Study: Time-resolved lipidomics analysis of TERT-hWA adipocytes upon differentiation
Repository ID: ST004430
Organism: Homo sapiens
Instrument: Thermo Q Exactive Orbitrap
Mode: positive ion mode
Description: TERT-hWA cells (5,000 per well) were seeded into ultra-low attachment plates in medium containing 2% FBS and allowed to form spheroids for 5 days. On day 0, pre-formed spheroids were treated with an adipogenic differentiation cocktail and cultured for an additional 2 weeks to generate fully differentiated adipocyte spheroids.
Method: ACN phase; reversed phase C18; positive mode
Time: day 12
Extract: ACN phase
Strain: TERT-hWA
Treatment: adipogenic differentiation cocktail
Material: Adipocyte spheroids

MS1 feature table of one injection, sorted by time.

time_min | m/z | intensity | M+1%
23.88 | 304.212 | 5.1e4 | -
23.88 | 341.094 | 4.9e4 | -
23.93 | 585.478 | 4.5e4 | -
23.97 | 787.842 | 6.0e4 | -
23.97 | 330.264 | 5.0e4 | -
23.97 | 514.876 | 4.6e4 | -
24.01 | 406.281 | 5.0e4 | -
24.01 | 268.155 | 4.5e4 | -
24.06 | 377.269 | 5.5e4 | -
24.10 | 310.913 | 5.2e4 | -
24.15 | 300.114 | 5.2e4 | -
24.15 | 328.248 | 5.1e4 | -
24.15 | 297.279 | 4.9e4 | -
24.15 | 359.859 | 4.7e4 | -
24.15 | 560.424 | 4.4e4 | -
24.15 | 353.230 | 4.1e4 | -
24.23 | 291.194 | 5.8e4 | -
24.23 | 344.035 | 5.3e4 | -
24.23 | 281.211 | 4.4e4 | -
24.23 | 290.277 | 4.1e4 | -
24.28 | 462.147 | 5.9e4 | -
24.28 | 348.202 | 5.4e4 | -
24.28 | 392.229 | 4.9e4 | -
24.28 | 498.401 | 4.5e4 | -
24.28 | 257.211 | 4.0e4 | -
24.37 | 555.177 | 5.6e4 | -
24.37 | 563.823 | 5.0e4 | -
24.41 | 538.800 | 5.5e4 | -
24.41 | 319.285 | 4.8e4 | -
24.41 | 514.876 | 4.2e4 | -
24.46 | 488.956 | 9.0e4 | -
24.46 | 441.210 | 4.9e4 | -
24.46 | 365.194 | 4.4e4 | -
24.50 | 268.155 | 4.6e4 | -
24.54 | 680.868 | 5.0e4 | -
24.54 | 285.206 | 4.9e4 | -
24.59 | 258.207 | 6.1e4 | -
24.63 | 276.145 | 4.9e4 | -
24.63 | 568.325 | 4.6e4 | -
24.68 | 429.319 | 5.4e4 | -
24.72 | 556.944 | 5.7e4 | -
24.72 | 279.194 | 5.6e4 | -
24.72 | 538.164 | 5.1e4 | -
24.76 | 463.131 | 5.5e4 | -
24.76 | 628.194 | 5.5e4 | -
24.76 | 478.928 | 5.1e4 | -
24.76 | 344.035 | 5.0e4 | -
24.76 | 291.157 | 5.0e4 | -
24.76 | 339.178 | 5.0e4 | -
24.76 | 489.877 | 4.3e4 | -
24.85 | 381.341 | 5.5e4 | -
24.85 | 464.294 | 5.3e4 | -
24.85 | 311.295 | 4.9e4 | -
24.85 | 289.178 | 4.8e4 | -
24.90 | 305.245 | 7.8e4 | -
24.90 | 283.176 | 5.6e4 | -
24.90 | 348.202 | 4.5e4 | -
24.94 | 431.918 | 1.1e5 | -
24.94 | 563.822 | 5.7e4 | -
24.94 | 358.251 | 4.9e4 | -
24.99 | 328.248 | 6.1e4 | -
24.99 | 341.267 | 6.0e4 | -
24.99 | 322.296 | 4.9e4 | -
25.07 | 359.859 | 4.8e4 | -
25.07 | 353.230 | 4.6e4 | -
25.07 | 635.880 | 4.1e4 | -
25.07 | 301.988 | 4.1e4 | -
25.12 | 626.213 | 6.5e4 | -
25.12 | 252.051 | 5.3e4 | -
25.12 | 263.163 | 5.2e4 | -
25.12 | 833.242 | 4.2e4 | -
25.16 | 273.139 | 6.0e4 | -
25.16 | 538.146 | 5.4e4 | -
25.16 | 845.800 | 4.5e4 | -
25.25 | 267.269 | 5.2e4 | -
25.29 | 310.913 | 5.3e4 | -
25.29 | 305.172 | 5.0e4 | -
25.34 | 304.213 | 4.9e4 | -
25.38 | 462.147 | 7.3e4 | -
25.43 | 365.194 | 4.2e4 | -
25.47 | 330.264 | 5.0e4 | -
25.47 | 322.223 | 4.8e4 | -
25.47 | 375.214 | 4.6e4 | -
25.52 | 355.173 | 4.7e4 | -
25.52 | 281.211 | 4.7e4 | -
25.52 | 336.238 | 4.7e4 | -
25.56 | 464.293 | 5.7e4 | -
25.56 | 439.872 | 5.6e4 | -
25.56 | 319.284 | 5.3e4 | -
25.60 | 283.176 | 6.4e4 | -
25.60 | 604.791 | 5.7e4 | -
25.60 | 538.146 | 5.1e4 | -
25.60 | 344.035 | 4.5e4 | -
25.65 | 334.332 | 5.9e4 | -
25.65 | 297.206 | 5.1e4 | -
25.65 | 405.264 | 4.9e4 | -
25.69 | 274.189 | 6.5e4 | -
25.69 | 832.242 | 5.9e4 | -
25.69 | 672.527 | 5.1e4 | -
25.74 | 341.930 | 5.1e4 | -
25.78 | 369.298 | 5.3e4 | -
25.82 | 626.213 | 6.7e4 | -
25.82 | 531.478 | 6.6e4 | -
25.82 | 380.228 | 5.1e4 | -
25.82 | 311.295 | 4.8e4 | -
25.87 | 267.232 | 6.5e4 | -
25.87 | 359.859 | 4.6e4 | -
25.87 | 353.230 | 4.4e4 | -
25.87 | 364.175 | 4.3e4 | -
25.91 | 256.155 | 4.1e4 | -
25.96 | 427.246 | 5.1e4 | -
25.96 | 638.657 | 4.8e4 | -
25.96 | 906.827 | 4.6e4 | -
26.00 | 680.867 | 6.8e4 | -
26.04 | 588.553 | 5.4e4 | -
26.04 | 357.204 | 5.0e4 | -
26.04 | 276.145 | 4.9e4 | -
26.04 | 330.264 | 4.9e4 | -
26.09 | 538.800 | 5.3e4 | -
26.13 | 274.172 | 5.5e4 | -
26.13 | 391.311 | 4.8e4 | -
26.13 | 631.809 | 4.6e4 | -
26.13 | 284.222 | 4.5e4 | -
26.18 | 369.298 | 5.8e4 | -
26.18 | 409.919 | 5.8e4 | -
26.18 | 456.230 | 5.2e4 | -
26.18 | 300.254 | 4.9e4 | -
26.18 | 302.233 | 4.6e4 | -
26.18 | 571.437 | 4.6e4 | -
26.18 | 375.214 | 4.5e4 | -
26.22 | 402.358 | 5.2e4 | -
26.22 | 297.205 | 4.7e4 | -
26.22 | 281.211 | 4.4e4 | -
26.26 | 336.238 | 4.4e4 | -
26.31 | 329.231 | 5.8e4 | -
26.40 | 439.873 | 5.4e4 | -
26.40 | 363.311 | 5.4e4 | -
26.40 | 463.132 | 5.2e4 | -
26.44 | 353.194 | 5.5e4 | -
26.44 | 300.114 | 4.9e4 | -
26.48 | 505.864 | 1.4e5 | -
26.48 | 322.296 | 5.6e4 | -
26.48 | 478.927 | 5.5e4 | -
26.53 | 585.477 | 5.7e4 | -
26.53 | 284.332 | 4.9e4 | -
26.62 | 351.178 | 6.5e4 | -
26.62 | 329.211 | 5.5e4 | -
26.62 | 312.363 | 5.2e4 | -
26.62 | 688.522 | 4.7e4 | -
26.66 | 269.075 | 5.5e4 | -
26.66 | 560.424 | 4.9e4 | -
26.70 | 344.035 | 5.7e4 | -
26.75 | 672.527 | 5.4e4 | -
26.75 | 670.838 | 5.1e4 | -
26.84 | 268.199 | 6.1e4 | -
26.84 | 291.157 | 5.6e4 | -
26.84 | 378.321 | 4.8e4 | -
26.84 | 409.918 | 4.3e4 | -
26.88 | 284.295 | 1.5e5 | -
26.88 | 269.175 | 1.2e5 | -
26.88 | 271.227 | 7.3e4 | -
26.88 | 832.242 | 6.2e4 | -
26.88 | 628.194 | 6.1e4 | -
26.92 | 260.150 | 1.1e5 | -
26.92 | 391.258 | 6.6e4 | -
26.92 | 286.274 | 4.4e4 | -
26.97 | 422.290 | 1.0e5 | -
26.97 | 538.801 | 5.2e4 | -
27.01 | 314.196 | 1.5e5 | -
27.01 | 319.285 | 6.6e4 | -
27.01 | 387.136 | 5.5e4 | -
27.06 | 560.424 | 5.6e4 | -
27.10 | 351.178 | 5.7e4 | -
27.10 | 286.165 | 5.6e4 | -
27.10 | 419.353 | 5.6e4 | -
27.10 | 307.304 | 5.3e4 | -
27.10 | 350.218 | 4.6e4 | -
27.14 | 257.190 | 1.4e5 | -
27.14 | 376.233 | 9.3e4 | -
27.14 | 320.244 | 8.0e4 | -
27.14 | 555.467 | 6.4e4 | -
27.14 | 341.930 | 6.0e4 | -
27.14 | 328.249 | 5.7e4 | -
27.19 | 313.274 | 1.1e5 | -
27.19 | 562.521 | 8.9e4 | -
27.19 | 310.223 | 7.7e4 | -
27.19 | 402.825 | 7.4e4 | -
27.19 | 310.201 | 7.2e4 | -
27.19 | 349.237 | 6.7e4 | -
27.19 | 646.460 | 6.3e4 | -
27.19 | 688.202 | 5.3e4 | -
27.23 | 320.207 | 1.0e5 | -
27.23 | 326.269 | 1.0e5 | -
27.23 | 456.847 | 7.2e4 | -
27.23 | 330.264 | 7.1e4 | -
27.23 | 665.461 | 7.0e4 | -
27.28 | 400.234 | 9.5e4 | -
27.28 | 300.181 | 7.0e4 | -
27.28 | 638.657 | 6.2e4 | -
27.28 | 536.804 | 6.1e4 | -
